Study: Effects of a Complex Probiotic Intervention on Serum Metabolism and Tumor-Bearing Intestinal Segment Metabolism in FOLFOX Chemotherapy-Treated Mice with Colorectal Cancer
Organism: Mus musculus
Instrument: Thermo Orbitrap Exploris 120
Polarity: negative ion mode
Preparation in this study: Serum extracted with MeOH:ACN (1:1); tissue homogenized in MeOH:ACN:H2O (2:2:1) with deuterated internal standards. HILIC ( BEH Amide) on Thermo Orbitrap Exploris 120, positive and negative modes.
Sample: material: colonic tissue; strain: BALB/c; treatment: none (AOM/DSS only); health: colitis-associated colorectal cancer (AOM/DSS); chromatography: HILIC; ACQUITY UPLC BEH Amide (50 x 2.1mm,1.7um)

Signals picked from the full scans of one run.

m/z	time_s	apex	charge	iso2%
664.271	31	4.9e5	-	-
625.297	31	4.9e5	-	-
226.959	31	4.6e5	-	-
438.951	31	4.0e5	-	-
546.960	31	3.4e5	-	-
168.954	31	2.7e5	-	-
181.011	31	2.6e5	-	-
515.193	31	2.3e5	-	-
196.985	31	2.1e5	-	-
117.013	31	1.8e5	-	-
711.259	31	1.4e5	-	-
501.947	32	9.6e5	-	-
168.102	32	6.9e5	-	-
485.973	32	6.4e5	-	-
214.995	32	6.2e5	-	-
217.970	32	5.9e5	-	-
251.999	32	4.9e5	-	-
262.983	32	4.8e5	-	-
271.006	32	4.7e5	-	-
159.965	32	4.4e5	-	-
413.162	32	3.8e5	-	-
498.973	32	3.8e5	-	-
517.921	32	3.7e5	-	-
422.977	32	3.3e5	-	-
482.999	32	3.3e5	-	-
216.944	32	3.2e5	-	-
124.979	32	2.9e5	-	-
729.914	32	2.7e5	-	-
586.924	32	2.6e5	-	-
106.041	32	1.9e5	-	-
275.007	32	1.6e5	-	-
440.227	32	1.5e5	-	-
316.256	32	1.4e5	-	-
296.007	33	5.3e5	-	-
531.297	33	5.2e5	-	-
207.050	33	3.7e5	-	-
387.251	33	2.3e5	-	-
281.024	33	1.9e5	-	-
114.056	33	1.9e5	-	-
367.247	33	1.4e5	-	-
217.002	33	8.8e5	-	-
147.029	33	8.6e5	-	-
132.074	33	8.0e5	-	-
215.164	33	4.8e5	-	-
187.133	33	4.3e5	-	-
391.211	33	3.7e5	-	-
156.066	33	3.6e5	-	-
713.254	33	3.3e5	-	-
565.281	33	1.7e5	-	-
112.017	34	7.9e5	-	-
315.253	34	6.9e5	-	-
912.573	34	6.8e5	-	-
874.594	34	4.8e5	-	-
137.986	34	4.4e5	-	-
954.567	34	4.3e5	1	-
185.117	34	4.2e5	-	-
399.183	34	4.1e5	-	-
490.292	34	2.5e5	-	-
236.104	34	2.1e5	-	-
358.240	34	1.4e5	-	-
888.573	35	9.2e5	1	-
876.612	35	9.1e5	1	-
998.593	35	8.6e5	1	-
895.580	35	7.1e5	-	-
416.228	35	6.4e5	-	-
827.552	35	5.5e5	-	-
855.582	35	5.2e5	-	-
962.536	35	2.4e5	-	-
112.003	35	2.3e5	-	-
295.190	35	2.2e5	-	-
142.050	35	2.1e5	-	-
610.297	35	1.5e5	-	-
285.206	35	1.3e5	-	-
477.260	35	1.0e6	1	-
798.540	35	7.7e5	-	-
194.048	35	7.4e5	-	-
145.086	35	7.2e5	-	-
760.525	35	7.1e5	-	-
85.837	35	7.1e5	-	-
96.512	35	6.8e5	-	-
209.031	35	5.8e5	-	-
147.011	35	5.2e5	-	-
834.504	35	5.2e5	1	-
101.024	35	5.0e5	-	-
854.583	35	5.0e5	-	-
867.548	35	4.0e5	-	-
86.061	35	3.9e5	-	-
343.247	35	3.6e5	-	-
527.276	35	3.3e5	-	-
239.058	35	3.1e5	-	-
282.062	35	2.5e5	-	-
335.106	35	2.4e5	-	-
501.260	35	2.2e5	-	-
151.039	35	1.8e5	-	-
837.530	35	1.7e5	-	-
286.092	35	1.6e5	-	-
255.123	35	1.5e5	-	-
187.097	35	1.5e5	-	-
134.047	35	1.2e5	-	-
461.265	35	1.2e5	-	-
83.170	36	1.1e6	-	-
93.398	36	1.1e6	-	-
810.505	36	8.4e5	1	-
301.103	36	8.3e5	-	-
838.557	36	7.4e5	-	-
83.394	36	6.6e5	-	-
83.058	36	6.5e5	-	-
744.492	36	5.9e5	1	-
499.244	36	5.3e5	1	-
83.281	36	5.2e5	-	-
93.509	36	4.9e5	-	-
938.541	36	3.9e5	-	-
940.554	36	3.6e5	-	-
970.561	36	3.6e5	-	-
406.192	36	3.4e5	-	-
173.117	36	3.4e5	-	-
83.505	36	2.9e5	-	-
723.481	36	2.9e5	-	-
435.250	36	2.7e5	-	-
475.245	36	2.7e5	-	-
525.259	36	2.6e5	-	-
941.579	36	1.9e5	-	-
304.102	36	1.6e5	-	-
213.112	36	1.5e5	-	-
260.033	36	1.2e5	-	-
155.020	37	1.0e6	-	-
165.055	37	9.8e5	-	-
557.286	37	9.6e5	-	-
720.494	37	9.2e5	1	-
304.077	37	8.6e5	-	-
80.391	37	5.9e5	-	-
321.090	37	4.9e5	-	-
327.217	37	4.2e5	-	-
199.133	37	4.2e5	-	-
734.510	37	3.6e5	-	-
708.494	37	3.6e5	-	-
285.062	37	3.5e5	-	-
732.494	37	3.3e5	1	-
913.553	37	3.0e5	1	-
142.060	37	3.0e5	-	-
800.580	37	2.9e5	-	-
694.479	37	2.8e5	-	-
538.255	37	2.7e5	-	-
87.838	37	2.7e5	-	-
785.506	37	2.7e5	-	-
826.552	37	2.3e5	-	-
227.128	37	1.8e5	-	-
492.271	37	1.7e5	-	-
972.578	37	1.7e5	-	-
463.281	37	1.5e5	-	-
355.247	37	1.2e5	-	-
201.112	37	1.2e5	-	-
173.035	37	1.2e5	-	-
390.212	37	1.1e5	-	-
929.551	37	1.0e5	-	-
87.950	37	1.0e5	-	-
802.595	37	8.1e5	1	-
85.171	37	6.3e5	-	-
559.302	37	6.2e5	-	-
847.579	37	5.7e5	-	-
493.292	37	5.3e5	-	-
541.255	37	5.0e5	-	-
830.586	37	4.6e5	1	-
495.272	37	3.8e5	1	-
180.015	37	3.8e5	-	-
84.723	37	3.7e5	-	-
233.117	37	3.0e5	-	-
116.071	37	2.7e5	-	-
85.283	37	2.6e5	-	-
93.845	37	2.6e5	-	-
84.947	37	2.5e5	-	-
812.540	37	2.4e5	-	-
242.056	37	2.3e5	-	-
127.112	37	2.1e5	-	-
957.582	37	2.0e5	-	-
84.835	37	2.0e5	-	-
641.088	37	1.6e5	-	-
545.286	37	1.5e5	-	-
300.038	37	1.3e5	-	-
451.245	37	1.2e5	-	-
295.263	37	1.1e5	-	-
814.557	38	1.1e6	1	-
698.510	38	1.1e6	1	-
90.731	38	9.8e5	-	-
166.050	38	7.4e5	-	-
90.955	38	5.4e5	-	-
736.489	38	4.9e5	1	-
88.040	38	4.3e5	-	-
90.842	38	4.2e5	-	-
535.302	38	4.2e5	-	-
728.555	38	4.1e5	1	-
760.488	38	4.1e5	1	-
533.286	38	3.6e5	-	-
244.082	38	2.5e5	-	-
82.057	38	2.5e5	-	-
91.066	38	2.2e5	-	-
517.255	38	2.1e5	-	-
829.531	38	2.1e5	-	-
145.050	38	2.1e5	-	-
183.102	38	2.1e5	-	-
